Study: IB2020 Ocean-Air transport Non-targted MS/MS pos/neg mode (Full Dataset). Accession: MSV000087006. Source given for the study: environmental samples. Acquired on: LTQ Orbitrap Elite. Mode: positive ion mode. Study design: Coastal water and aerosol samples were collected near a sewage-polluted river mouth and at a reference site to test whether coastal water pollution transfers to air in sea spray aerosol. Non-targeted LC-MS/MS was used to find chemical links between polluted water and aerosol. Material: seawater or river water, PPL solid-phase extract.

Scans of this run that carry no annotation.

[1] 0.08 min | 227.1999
{"mzs": [69.911,78.112,100.112,125.080,159.837,167.070,167.106,169.815,171.080,199.075,199.111,209.164,227.200], "intensities": [1,1,2,1,1,2,1,1,1,1,2,5,100]}

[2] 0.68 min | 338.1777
{"mzs": [53.003,82.001,103.900,274.071,276.158,287.359,292.082,293.108,320.077,320.115,321.108], "intensities": [31,34,34,61,37,42,74,40,97,100,39]}

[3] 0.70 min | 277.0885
{"mzs": [142.947,156.954,163.075,164.919,185.041,203.106,213.090,217.085,217.121,221.117,231.100,231.138,233.128,235.169,259.108,259.133,266.159,277.089], "intensities": [1,1,1,2,1,1,1,1,1,1,1,1,1,1,2,1,1,100]}

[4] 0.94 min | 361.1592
{"mzs": [97.054,98.853,99.948,125.039,151.111,195.101,241.117,244.103,254.107,255.137,262.006,269.110,296.097,302.145,315.130,317.009,317.133,317.177,328.122,333.104,343.088,343.150,346.134,361.161], "intensities": [1,1,1,1,1,1,3,1,1,1,1,2,1,4,2,1,18,1,3,3,3,2,5,100]}

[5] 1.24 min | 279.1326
{"mzs": [54.988,103.039,120.081,151.193,154.933,157.974,178.072,193.174,218.079,220.097,234.075,234.112,236.090,241.099,252.083,262.072,262.103,262.145,263.101,263.140], "intensities": [13,28,28,13,17,12,100,12,12,13,42,25,14,19,20,33,76,41,28,14]}

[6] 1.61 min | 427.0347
{"mzs": [199.071,203.078,209.091,212.054,213.086,216.086,223.107,226.069,237.086,239.102,240.109,241.082,241.117,243.095,244.080,245.075,251.101,252.109,253.117,257.076,267.097,269.111,271.127,283.128,285.106,289.072,299.122,300.130,326.807,332.119,363.115,368.021,391.108,409.118,412.008,427.033], "intensities": [1,2,2,3,2,2,1,2,1,2,1,1,3,2,5,1,1,1,2,2,1,74,28,3,5,1,11,4,1,1,1,1,1,2,1,100]}

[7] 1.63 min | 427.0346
{"mzs": [168.064,199.069,203.077,209.093,212.054,213.086,213.122,216.085,226.069,229.080,237.086,239.100,240.109,241.080,241.116,243.097,244.080,245.075,251.100,252.108,253.117,257.075,269.111,271.127,272.134,283.127,285.106,299.122,300.129,332.117,391.110,409.120,412.010,427.033], "intensities": [1,1,1,1,2,3,1,1,1,1,1,1,1,1,3,2,4,1,1,1,3,3,73,29,1,3,6,10,6,1,1,1,2,100]}

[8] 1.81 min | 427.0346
{"mzs": [203.078,209.092,212.054,213.086,213.122,216.085,223.104,226.070,229.080,237.086,239.101,240.109,241.081,241.117,243.097,244.080,245.076,251.101,252.108,253.117,257.075,267.096,269.112,271.127,283.127,285.106,299.122,300.129,332.119,363.115,391.110,409.119,412.012,427.033], "intensities": [2,1,3,3,1,1,1,1,1,2,2,1,1,3,1,4,1,1,1,3,2,1,70,27,3,6,10,5,1,1,1,1,1,100]}

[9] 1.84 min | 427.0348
{"mzs": [136.061,144.065,186.076,199.070,203.078,209.090,212.054,213.085,216.086,223.107,226.069,237.085,239.101,240.108,241.081,241.117,243.094,244.080,245.076,251.102,252.109,253.117,257.076,267.097,269.111,271.127,283.126,285.106,299.122,300.129,332.120,368.021,391.110,409.115,412.010,427.033], "intensities": [1,1,1,1,2,1,3,3,1,1,1,2,2,1,1,3,1,4,1,1,1,2,2,1,71,26,3,5,12,5,1,1,1,1,1,100]}

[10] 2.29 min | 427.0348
{"mzs": [168.063,196.095,203.078,209.090,212.054,213.086,213.122,216.086,223.106,226.070,237.086,239.102,240.109,241.081,241.117,243.096,244.080,245.075,251.101,252.109,253.116,257.075,267.095,269.112,271.127,283.127,285.106,299.122,300.130,332.118,368.022,391.110,409.117,409.152,412.010,427.033], "intensities": [1,1,2,1,3,2,1,1,1,1,2,2,1,1,3,2,5,1,1,1,3,4,1,70,29,3,5,14,6,1,1,1,1,1,1,100]}

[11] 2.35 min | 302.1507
{"mzs": [242.135,274.067,284.104,284.137,302.149], "intensities": [1,1,1,1,100]}

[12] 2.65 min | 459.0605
{"mzs": [72.056,128.033,169.060,197.091,198.960,201.086,211.070,213.086,214.094,216.110,229.080,231.096,246.084,259.091,260.099,261.106,269.111,271.127,275.122,300.130,331.148,387.002,427.033,459.058], "intensities": [14,2,1,1,100,42,1,4,1,1,7,10,1,1,46,86,5,2,5,1,9,4,9,6]}

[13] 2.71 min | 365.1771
{"mzs": [347.166,348.170,365.176], "intensities": [45,5,100]}

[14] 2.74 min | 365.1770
{"mzs": [347.126,347.165,348.113,348.170,365.175], "intensities": [1,43,1,5,100]}

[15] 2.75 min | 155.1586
{"mzs": [91.053,92.060,93.066,109.064,121.097,137.059,155.158], "intensities": [16,26,1,1,73,1,100]}

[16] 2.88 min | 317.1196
{"mzs": [217.104,299.100,317.119], "intensities": [6,1,100]}

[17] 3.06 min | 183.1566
{"mzs": [123.080,131.085,137.096,140.070,149.095,155.084,165.146,166.031,168.093,183.157], "intensities": [1,1,1,2,1,4,100,1,1,7]}

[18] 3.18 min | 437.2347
{"mzs": [163.074,233.098,267.100,273.110,281.114,283.132,309.108,311.126,313.105,313.143,327.121,329.141,331.118,337.105,345.136,347.156,355.117,357.141,359.116,359.153,363.153,373.131,375.146,377.128,377.167,391.147,393.111,393.154,401.127,401.167,409.156,419.096,419.135,419.179,420.127,437.232], "intensities": [1,1,1,1,1,2,2,1,1,1,2,1,2,1,2,1,2,1,1,1,1,5,2,2,1,4,1,1,3,2,1,1,8,4,1,100]}

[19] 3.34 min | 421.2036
{"mzs": [232.132,363.160,364.164,375.151,376.135,403.144,403.183,404.129,404.174,421.205], "intensities": [1,4,1,1,1,1,1,1,1,100]}

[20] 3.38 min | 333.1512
{"mzs": [316.188,333.150], "intensities": [1,100]}

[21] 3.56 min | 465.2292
{"mzs": [407.186,408.191,447.174,448.160,465.236], "intensities": [5,1,1,1,100]}

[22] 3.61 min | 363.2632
{"mzs": [299.127,303.128,317.145,318.131,345.101,345.140,345.178,346.126,346.164,363.262], "intensities": [1,1,1,1,1,2,1,2,1,100]}

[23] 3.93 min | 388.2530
{"mzs": [60.896,87.043,107.145,176.105,192.914,206.898,296.810,342.135,343.160,370.130,370.166,370.233,371.157,381.849,388.249], "intensities": [1,4,1,2,1,1,1,1,1,2,3,2,1,1,100]}

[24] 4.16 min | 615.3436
{"mzs": [614.340,615.343], "intensities": [29,100]}

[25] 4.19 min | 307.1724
{"mzs": [85.083,105.033,153.110,185.136,186.139,275.146,307.172], "intensities": [2,2,1,100,8,1,69]}

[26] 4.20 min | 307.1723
{"mzs": [85.083,105.033,153.109,185.135,186.139,275.146,307.172], "intensities": [2,1,1,100,8,1,76]}

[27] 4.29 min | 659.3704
{"mzs": [658.366,659.368], "intensities": [64,100]}

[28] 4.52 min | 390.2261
{"mzs": [160.044,220.132,298.147,300.158,302.140,326.141,326.178,328.158,330.135,330.169,344.149,344.185,345.139,346.167,346.235,354.133,354.170,358.129,372.142,372.180,372.217,390.225], "intensities": [1,1,1,1,1,1,1,1,1,1,2,1,1,1,2,1,1,1,4,3,1,100]}

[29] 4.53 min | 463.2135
{"mzs": [100.111,111.043,121.064,179.068,182.152,201.090,209.163,210.148,211.151,227.174,228.158,231.082,245.185,255.119,276.726,277.228,337.209,339.156,343.304,344.308,357.131,371.145,381.167,383.121,385.162,390.312,398.823,399.141,399.182,417.156,417.193,427.177,445.148,445.194,452.356,463.210], "intensities": [2,1,1,1,1,1,1,10,2,3,1,23,2,3,3,3,1,1,2,1,1,1,1,1,1,1,1,1,1,1,1,1,2,2,1,100]}

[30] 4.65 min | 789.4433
{"mzs": [789.440,789.563,789.620], "intensities": [100,4,3]}

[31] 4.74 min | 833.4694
{"mzs": [833.465,833.662], "intensities": [100,3]}

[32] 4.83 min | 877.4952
{"mzs": [316.223,877.491], "intensities": [1,100]}

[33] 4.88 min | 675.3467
{"mzs": [176.106,177.110,206.116,216.101,234.111,601.344,602.348,603.351,675.344], "intensities": [26,3,3,1,3,23,9,1,100]}

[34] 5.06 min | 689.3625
{"mzs": [80.006,158.808,161.845,190.122,191.070,193.121,210.149,211.111,220.132,225.889,248.126,307.163,343.867,349.185,404.086,429.198,476.140,524.087,615.361,689.361], "intensities": [1,1,2,23,1,1,3,1,9,1,18,2,1,2,1,1,1,1,20,100]}

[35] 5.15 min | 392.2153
{"mzs": [143.117,159.116,354.241,355.244,392.215], "intensities": [1,1,3,2,100]}

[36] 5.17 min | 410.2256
{"mzs": [354.241,392.215,393.218,410.224], "intensities": [5,100,10,18]}

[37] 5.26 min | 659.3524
{"mzs": [78.912,83.972,89.059,90.931,172.886,176.106,206.115,234.111,311.282,339.070,585.350,639.393,659.351], "intensities": [1,1,1,1,1,20,4,4,1,1,20,1,100]}

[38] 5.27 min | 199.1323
{"mzs": [103.054,127.054,143.085,145.064,150.046,155.049,155.084,156.093,157.101,163.054,165.069,169.064,171.079,171.116,174.046,175.053,179.048,184.087,184.111,184.125,187.053,189.069,191.048,193.064,199.134], "intensities": [1,1,2,2,1,1,1,1,1,2,5,12,3,2,4,4,10,1,2,1,38,2,1,54,100]}

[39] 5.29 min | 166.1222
{"mzs": [165.057,165.069,166.063,166.076,166.121], "intensities": [1,7,100,35,94]}

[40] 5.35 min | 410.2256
{"mzs": [154.086,164.106,208.132,310.173,372.252,373.255,410.226], "intensities": [1,1,1,1,1,1,100]}
